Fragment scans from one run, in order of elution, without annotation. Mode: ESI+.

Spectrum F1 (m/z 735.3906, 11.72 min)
strong, >30%	735.390
weak, <5%	615.440,616.442

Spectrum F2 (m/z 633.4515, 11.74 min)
strong, >30%	633.452
weak, <5%	513.371

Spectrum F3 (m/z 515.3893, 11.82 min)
strong, >30%	515.387
medium, 5-30%	515.265,515.442

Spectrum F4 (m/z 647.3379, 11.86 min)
strong, >30%	647.339
weak, <5%	182.998,294.759,335.218,499.459,527.391,528.393,567.380,613.207,621.767

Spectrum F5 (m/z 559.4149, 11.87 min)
strong, >30%	559.415
weak, <5%	439.332

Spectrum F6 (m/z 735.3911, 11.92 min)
strong, >30%	735.388
weak, <5%	53.943,64.886,95.065,97.884,120.845,166.146,194.921,207.832,245.757,249.186,266.923,272.853,306.852,469.387,503.137,608.265,615.434,656.044,703.726

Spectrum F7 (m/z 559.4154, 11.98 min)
strong, >30%	559.415
weak, <5%	439.334

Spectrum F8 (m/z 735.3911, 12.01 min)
strong, >30%	56.904,61.032,76.082,77.902,104.915,131.916,170.216,221.058,225.157,239.084,319.965,326.327,385.173,394.485,426.292,437.340,478.701,506.464,537.976,615.435,660.850

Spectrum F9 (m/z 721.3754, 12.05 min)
strong, >30%	721.367
medium, 5-30%	397.274
weak, <5%	55.077,68.046,71.959,79.910,127.123,135.034,160.003,228.874,238.822,316.718,482.795,523.856,540.522,559.645,601.422,707.459

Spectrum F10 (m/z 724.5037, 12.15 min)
strong, >30%	495.261,511.258,567.320,623.382
medium, 5-30%	119.884,439.198,551.325
weak, <5%	145.906,511.662,605.367

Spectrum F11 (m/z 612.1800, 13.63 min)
strong, >30%	91.057,239.094,299.061,301.058,355.068,356.069,357.067
medium, 5-30%	114.073,167.055,221.083,240.095,241.091,285.008,286.009,287.009,300.062,303.019,305.017,373.078,375.077,417.033,420.992

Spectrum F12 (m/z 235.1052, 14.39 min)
strong, >30%	151.038,235.106
medium, 5-30%	111.053
weak, <5%	131.974,175.110,217.084,217.122

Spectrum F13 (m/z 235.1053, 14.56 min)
strong, >30%	151.038,235.106
medium, 5-30%	111.053
weak, <5%	175.074,217.085

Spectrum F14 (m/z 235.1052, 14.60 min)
strong, >30%	151.038,235.106
medium, 5-30%	111.053
weak, <5%	217.086,217.121,217.158

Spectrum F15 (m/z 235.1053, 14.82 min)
strong, >30%	151.038,235.106
medium, 5-30%	111.053
weak, <5%	217.120

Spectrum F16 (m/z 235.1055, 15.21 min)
strong, >30%	151.038,235.105
medium, 5-30%	111.053,217.084
weak, <5%	133.100,147.080,161.060,175.075,175.111,175.148,189.089,189.126,207.081,207.136,217.121,217.157

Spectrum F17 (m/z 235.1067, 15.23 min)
strong, >30%	151.038,235.105
medium, 5-30%	111.053,189.090
weak, <5%	161.096,161.131,175.037,175.074,175.148,179.069,179.105,189.127,207.101,217.084,217.121

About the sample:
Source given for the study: environmental samples
Instrument: LTQ Orbitrap Elite
Run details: setting: coastal air; method: LC-MS/MS positive mode, LTQ Orbitrap Elite; latitude and longitude as deposited: 32.54 N, 117.12 W; material: aerosol; site: Border Field
Dataset: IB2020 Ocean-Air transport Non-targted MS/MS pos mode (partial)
